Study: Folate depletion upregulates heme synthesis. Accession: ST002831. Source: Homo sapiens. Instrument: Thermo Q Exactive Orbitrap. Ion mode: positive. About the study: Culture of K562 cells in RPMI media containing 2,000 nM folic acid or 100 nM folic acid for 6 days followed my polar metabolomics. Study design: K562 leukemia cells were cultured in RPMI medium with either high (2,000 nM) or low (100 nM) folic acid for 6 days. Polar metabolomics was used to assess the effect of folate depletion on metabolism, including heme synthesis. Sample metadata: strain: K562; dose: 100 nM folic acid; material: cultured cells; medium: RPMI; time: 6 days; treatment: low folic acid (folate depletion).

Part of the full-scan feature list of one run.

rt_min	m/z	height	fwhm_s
3.48	208.082	1.3e7	13
3.48	342.134	1.2e7	15
3.48	365.113	5.0e6	13
3.48	185.086	2.9e6	11
3.48	185.100	2.5e6	15
3.48	193.078	2.0e6	15
3.51	185.092	3.9e8	15
3.51	167.082	3.2e7	15
3.51	149.071	1.1e7	13
3.51	169.061	6.9e6	17
3.51	186.090	2.6e6	15
3.55	188.055	1.9e7	11
3.58	170.081	1.6e7	15
3.58	271.110	1.0e7	13
3.58	113.074	3.6e6	13
3.58	113.066	2.2e6	15
3.58	270.113	2.2e6	13
3.58	152.071	2.0e6	15
3.62	113.071	7.1e8	15
3.62	114.074	4.2e7	15
3.62	95.061	2.7e7	15
3.62	127.087	1.2e7	15
3.62	136.003	1.6e6	19
3.66	113.075	4.8e6	15
3.66	113.039	1.9e6	9
3.73	212.056	2.2e6	15
3.73	168.029	1.6e6	22
3.76	168.066	2.0e6	13
3.76	283.093	1.7e6	34
3.80	143.082	4.8e6	13
3.80	186.076	2.1e6	17
3.80	170.045	1.8e6	39
3.84	171.077	1.8e7	17
3.84	127.050	3.2e6	15
3.87	217.082	9.0e6	15
3.87	290.051	6.5e6	17
3.87	150.076	5.7e6	24
3.87	217.064	5.0e6	26
3.87	243.098	2.6e6	17
3.91	335.107	9.9e6	22
3.91	248.077	4.0e6	15
3.91	153.066	3.1e6	19
3.91	174.076	1.8e6	17
4.02	157.097	1.7e7	9
4.05	215.103	1.5e7	41
4.12	112.051	2.3e6	13
4.16	157.097	2.4e7	11
4.16	180.087	2.0e7	35
4.16	99.055	2.7e6	13
4.16	81.045	2.2e6	13
4.16	226.119	2.0e6	19
4.20	161.056	1.4e7	15
4.23	203.053	7.7e6	13
4.23	182.045	1.8e6	32
4.27	260.077	1.8e6	52
4.30	127.050	2.2e6	13
4.34	143.082	7.1e7	15
4.34	125.071	4.4e6	15
4.41	141.114	2.4e7	17
4.41	239.064	3.4e6	13
4.41	120.066	2.6e6	19
4.45	217.082	4.2e7	17
4.45	199.072	2.1e7	17
4.45	208.082	7.8e6	15
4.45	242.100	6.4e6	13
4.45	167.045	4.2e6	17
4.45	137.035	2.8e6	17
4.45	134.027	2.8e6	11
4.45	169.061	1.7e6	19
4.48	220.118	7.9e7	13
4.48	202.108	2.5e6	13
4.48	173.092	2.4e6	19
4.48	204.051	2.2e6	13
4.52	245.096	2.1e7	15
4.52	210.134	8.2e6	17
4.52	227.085	3.3e6	15
4.52	267.077	1.6e6	17
4.56	302.087	6.5e6	17
4.56	186.076	3.5e6	15
4.56	171.040	2.5e6	17
4.56	359.059	2.2e6	17
4.56	354.103	1.7e6	17
4.59	117.085	1.9e7	15
4.63	188.056	7.4e7	17
4.63	171.029	2.9e7	15
4.63	143.034	7.8e6	15
4.63	111.008	2.8e6	15
4.66	241.155	2.3e6	19
4.66	212.056	2.0e6	19
4.70	129.066	8.7e6	15
4.70	155.045	5.8e6	17
4.70	386.072	5.1e6	24
4.70	126.019	4.4e6	17
4.70	158.045	2.4e6	17
4.70	315.082	1.8e6	22
4.74	192.087	7.4e6	26
4.77	216.050	8.4e6	17
4.81	166.087	5.6e7	15
4.81	120.081	5.4e7	15
4.81	201.087	4.3e7	37
